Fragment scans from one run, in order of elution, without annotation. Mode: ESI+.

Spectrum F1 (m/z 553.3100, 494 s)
above 50% of base peak:
553.3040
15-50%:
235.1425
below 15%:
111.0858, 125.0216, 130.0426, 133.0879, 163.0696, 183.1096, 209.0801, 221.1175, 233.1507, 254.1499, 265.1160, 267.1028, 280.1205, 281.1050, 296.1559, 313.1791, 321.1905, 351.2165, 365.2326, 367.2155, 388.7850, 411.2530, 423.2176, 439.2588, 441.2829, 535.2944

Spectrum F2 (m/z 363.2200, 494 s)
above 50% of base peak:
305.2133
15-50%:
195.1030, 281.1439, 303.2001, 323.1703, 323.1906, 345.2431
below 15%:
95.0828, 116.0363, 135.1165, 150.1077, 161.1307, 187.1579, 191.1470, 196.0719, 229.1197, 241.1583, 247.1675, 249.0695, 249.1446, 261.1543, 275.2113, 277.1540, 306.2154, 319.2368, 322.1562, 341.1458, 346.2397

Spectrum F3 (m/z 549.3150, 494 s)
above 50% of base peak:
205.0826, 219.1425, 268.1872, 275.1563, 277.1436, 293.1668, 309.1557, 335.1775, 377.2322, 385.1906, 404.2973, 419.2200, 435.2906, 491.2390, 509.2636, 532.2392
15-50%:
123.0842, 177.0877, 233.1472, 235.1391, 250.1212, 350.2381, 353.2324, 379.1808, 391.2379, 489.2921, 505.3192, 521.2888

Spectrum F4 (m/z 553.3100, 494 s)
above 50% of base peak:
421.3082, 493.2632, 526.2809
15-50%:
81.0711, 93.0345, 93.0755, 109.1037, 163.1107, 181.1329, 196.0741, 221.0827, 235.1289, 253.1376, 255.1255, 281.1336, 309.1630, 358.1353, 358.2514, 365.2440, 367.2086, 395.2404, 416.2060, 421.1820, 450.2406, 493.2810, 513.2413, 519.2503, 535.3091

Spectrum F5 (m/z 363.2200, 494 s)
above 50% of base peak:
305.2114
15-50%:
306.2079, 323.1385
below 15%:
77.0377, 79.0546, 101.0664, 107.0868, 121.1000, 135.1186, 137.0935, 159.1181, 165.0916, 167.0739, 173.1360, 185.1295, 223.1294, 228.1924, 237.1478, 237.1613, 243.1706, 281.1442, 300.1986, 302.2282, 305.1755, 306.1490, 306.2202, 319.2192, 323.1969

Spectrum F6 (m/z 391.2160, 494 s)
above 50% of base peak:
303.2316, 373.2312
15-50%:
277.1455, 303.2418, 329.2425, 329.2567, 333.2079, 345.2419, 374.2394
below 15%:
109.0982, 119.0915, 121.1031, 123.0452, 123.0808, 238.0886, 251.1289, 261.1424, 263.1841, 287.1789, 299.2018, 304.2381, 317.1670, 321.1978, 331.1910, 331.2068, 347.2515, 350.1850, 373.2498

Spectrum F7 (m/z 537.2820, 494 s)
above 50% of base peak:
123.0444, 235.1286, 240.1373, 246.1629, 249.1013, 293.1327, 294.1676, 312.1486, 333.1758, 351.2078, 376.2537, 381.2350, 463.2021, 477.2867, 478.2902, 497.2427, 502.1782, 519.2830, 519.3225
15-50%:
137.0641, 165.0904, 210.0791, 249.1569, 291.1529, 297.1037, 479.2916, 484.2941, 497.2204

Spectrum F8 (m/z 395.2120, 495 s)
above 50% of base peak:
247.1238, 263.1577, 338.2235, 355.1894
15-50%:
81.0734, 96.0494, 136.0431, 137.0972, 137.1336, 146.1154, 151.1460, 167.1005, 179.1058, 179.1533, 183.0282, 218.1744, 236.1411, 263.1952, 291.1867, 295.1599, 309.1720, 313.1532, 335.2285, 337.1977, 355.1391, 377.2264, 377.2508, 378.3169

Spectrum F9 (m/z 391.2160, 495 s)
above 50% of base peak:
303.2289, 373.2309
15-50%:
235.1356, 253.1500, 329.2477, 334.2085, 373.2486
below 15%:
95.0860, 109.0978, 123.0828, 142.0851, 177.0909, 195.0987, 219.1802, 223.0927, 237.1087, 253.1384, 277.1366, 279.1547, 289.1832, 304.2319, 319.1497, 331.1952, 333.1966, 333.2110, 335.2133, 345.2488, 347.2542

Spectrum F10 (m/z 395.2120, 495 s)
above 50% of base peak:
263.1633, 279.1644, 309.1748, 377.2604
15-50%:
77.0435, 92.0621, 107.0858, 111.0447, 121.1032, 123.0830, 133.1072, 159.1253, 167.0884, 185.1300, 197.0894, 237.1202, 249.1706, 251.1214, 277.1717, 277.2009, 282.0310, 307.2334, 319.1892, 321.2144, 337.1920, 337.2065, 354.1929, 377.2395

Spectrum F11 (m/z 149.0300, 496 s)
above 50% of base peak:
77.0397, 105.0340
15-50%:
77.0460
below 15%:
91.0523, 106.0374, 108.0829, 116.0654

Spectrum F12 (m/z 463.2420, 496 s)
above 50% of base peak:
235.1424, 315.2233, 375.2952, 401.2679, 403.2381, 445.2857
15-50%:
123.0795, 151.0388, 181.0887, 211.0953, 252.1260, 263.1593, 305.1675, 306.1363, 317.1795, 319.1849, 319.1978, 345.2122, 349.2010, 353.2358, 375.2814, 403.2585, 405.2470, 405.2611, 417.2632, 445.2491, 445.2642, 445.3038

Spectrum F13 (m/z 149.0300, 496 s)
above 50% of base peak:
77.0386, 105.0293, 105.0372
below 15%:
78.0312, 78.0422, 78.0468, 79.0549, 91.0481, 91.0560, 92.0622, 93.0352, 93.0681, 105.0680, 105.0778, 108.0456, 116.0630, 131.0869

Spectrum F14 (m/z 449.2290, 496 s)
above 50% of base peak:
361.2654, 361.2826, 387.2822, 389.2228, 391.2441, 431.2769
15-50%:
69.0793, 123.0442, 179.1012, 179.1124, 235.1434, 246.1918, 275.1775, 277.1799, 277.1925, 335.1828, 361.2422, 362.2740, 387.3017, 388.3026, 390.2206, 390.2395, 391.2108, 391.2673, 404.2403, 409.2375, 413.2713, 431.2387

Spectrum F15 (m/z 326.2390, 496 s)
above 50% of base peak:
180.1762, 208.1724
15-50%:
163.1504, 181.1768, 208.1638
below 15%:
71.0831, 83.0882, 93.0688, 95.0885, 98.1021, 100.1103, 100.1141, 101.1180, 107.0858, 121.0322, 121.0992, 123.1139, 124.1115, 135.1181, 138.1275, 139.1157, 149.1303, 171.0889, 173.1375, 175.0797, 181.1844, 207.0661, 239.1978

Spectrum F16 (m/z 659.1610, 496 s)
above 50% of base peak:
511.1573
15-50%:
229.0472, 265.1069, 273.0277, 277.1483, 317.1526, 471.1694, 499.2504, 511.1912, 512.1735
below 15%:
135.1169, 149.0218, 164.0979, 188.1277, 207.0622, 229.0592, 247.0487, 259.2840, 266.1213, 294.2201, 344.1196, 357.1436, 413.1335, 471.1511, 509.2014, 561.3192, 599.2482, 619.2924

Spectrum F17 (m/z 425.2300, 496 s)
above 50% of base peak:
205.0846, 235.1341, 265.1049, 311.1167, 384.2177, 425.2269
15-50%:
95.0890, 109.1015, 109.1095, 123.0401, 123.0816, 133.1028, 145.1094, 147.1125, 177.1677, 195.0801, 195.0991, 205.0972, 206.0826, 221.1168, 293.1757, 308.1566, 309.1874, 312.1895, 365.1609, 365.1940, 384.2591, 416.7668

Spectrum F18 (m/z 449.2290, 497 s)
above 50% of base peak:
361.2750
15-50%:
179.1078, 181.0836, 263.1676, 335.1960, 349.1978, 361.2457, 377.2116, 387.2878, 389.2299, 391.2035, 391.2200, 391.2433, 431.2749
below 15%:
123.0809, 193.1280, 195.1111, 203.1049, 205.1173, 221.1089, 277.1512, 289.1888, 348.2350, 362.2592, 390.2246, 405.2623, 413.2466, 432.1607

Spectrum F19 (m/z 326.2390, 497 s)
above 50% of base peak:
180.1757, 208.1700
15-50%:
163.1465
below 15%:
81.0715, 83.0860, 109.0999, 110.0969, 114.0954, 121.0994, 123.1248, 124.1140, 135.1147, 137.1361, 138.1275, 138.1381, 153.1541, 171.1236, 173.1395, 181.1794, 194.0992, 205.0862, 207.0710, 209.0809, 209.1748, 211.0935, 223.2193, 249.0957, 283.1861

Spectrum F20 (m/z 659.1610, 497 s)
above 50% of base peak:
265.1103, 511.1624
15-50%:
229.0553, 353.2440, 453.1196, 493.1378, 529.2933, 631.3241, 641.3915
below 15%:
112.0538, 207.0659, 249.1249, 249.9024, 265.0975, 353.1680, 355.0671, 379.2243, 387.1761, 395.1286, 426.2328, 447.1796, 471.1777, 528.3307, 536.0308, 599.2896, 605.3296, 615.2336, 618.2386

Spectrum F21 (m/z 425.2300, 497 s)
above 50% of base peak:
205.0827, 425.2308
15-50%:
107.0546, 123.0444, 125.1021, 137.0642, 149.1441, 161.1066, 163.1124, 164.0843, 179.1089, 196.1106, 197.0791, 208.2082, 221.1164, 235.1285, 237.1396, 277.1732, 280.2016, 293.1732, 325.1628, 335.1855, 353.1967, 384.2162, 395.2025, 407.1518
below 15%:
257.1451, 293.2012

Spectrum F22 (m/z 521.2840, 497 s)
above 50% of base peak:
251.1281, 333.2038, 349.2118, 375.2582, 389.2440, 461.2475, 461.2899
15-50%:
121.1078, 193.0847, 261.1675, 295.1572, 309.1632, 309.1723, 316.2321, 319.2000, 325.1152, 344.1987, 351.2102, 361.2121, 377.2277, 407.2771, 415.2488, 433.2549, 463.2676, 463.3012, 481.1986, 503.2970, 503.3491

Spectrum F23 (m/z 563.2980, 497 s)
above 50% of base peak:
177.1020, 264.1327, 317.1874, 335.1864, 355.0858, 379.1771, 393.2211, 401.2838, 413.1188, 475.3699, 503.3015, 503.3361, 523.2706
15-50%:
251.1224, 289.1353, 293.1290, 293.1425, 333.2466, 351.2178, 376.2283, 391.1982, 391.2198, 393.1912, 411.1749, 449.2474, 476.2236, 503.8260, 546.2958

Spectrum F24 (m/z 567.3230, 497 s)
above 50% of base peak:
567.3146
15-50%:
105.0675, 105.0742, 133.0863, 133.0943, 165.0880, 181.0878, 269.1377, 269.1499, 269.1616, 295.1268, 321.2955, 335.1788, 377.2421, 394.2762, 395.2317
below 15%:
89.0629, 162.1123, 177.1108, 204.1420, 251.1218, 253.1469, 279.1629, 319.2250, 323.1826, 380.2375, 409.2650, 448.2504

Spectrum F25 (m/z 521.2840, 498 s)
above 50% of base peak:
155.1053, 235.1615, 251.1264, 335.1598, 461.2623, 461.2866, 463.2679, 475.3144, 485.2722
15-50%:
138.0695, 163.1554, 261.1490, 263.1688, 279.1511, 291.1581, 293.1932, 309.1670, 335.2369, 349.1069, 349.1726, 352.2117, 395.2963, 419.3129, 433.2614, 435.1673, 459.3149, 503.2724, 503.3314

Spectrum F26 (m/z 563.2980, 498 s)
above 50% of base peak:
153.1258, 181.1243, 191.1146, 197.1281, 209.1212, 209.1885, 243.0414, 257.2558, 267.1164, 277.1603, 319.1886, 319.2090, 329.1946, 336.1885, 337.1787, 349.1546, 366.2081, 379.2299, 391.2120, 409.2642, 446.2224, 459.2877, 501.3454, 503.2942, 503.3112, 505.2682, 523.1680, 545.2987

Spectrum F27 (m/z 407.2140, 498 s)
above 50% of base peak:
235.1349, 347.2135, 349.1993, 389.2617
15-50%:
95.0917, 121.1028, 123.0406, 123.0795, 125.1038, 193.0850, 223.0946, 251.1309, 261.1451, 275.1638, 279.1590, 289.1785, 293.1732, 305.2369, 319.1955, 319.2690, 320.2083, 326.1808, 329.2265, 345.2544, 347.2291, 349.2346, 361.2480, 389.2369

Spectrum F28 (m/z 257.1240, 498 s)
above 50% of base peak:
227.1075
15-50%:
242.1314
below 15%:
95.0935, 171.1150, 199.1238, 213.0961, 214.1356, 228.1091, 228.1205

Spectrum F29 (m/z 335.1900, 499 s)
above 50% of base peak:
139.0788, 197.1148
15-50%:
123.1228, 133.1066, 203.1084
below 15%:
99.0450, 108.0896, 113.0610, 119.0367, 119.0842, 119.0922, 121.1087, 123.0859, 134.1098, 135.1196, 139.0687, 161.1018, 163.1097, 198.1209, 209.1454, 219.0936, 255.0340, 257.1591, 275.1577, 277.1678, 291.2415, 317.2386, 335.1907

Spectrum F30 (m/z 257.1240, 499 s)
above 50% of base peak:
227.1065
15-50%:
242.1308
below 15%:
156.0954, 165.1252, 199.1117, 214.1406, 228.1080, 228.1194, 243.1344

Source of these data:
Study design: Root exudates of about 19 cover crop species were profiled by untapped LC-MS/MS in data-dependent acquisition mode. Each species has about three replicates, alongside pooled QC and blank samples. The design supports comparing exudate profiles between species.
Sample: run type: blank
Project: CoverCrop RootExudates LCMS/MS DDA
Accession: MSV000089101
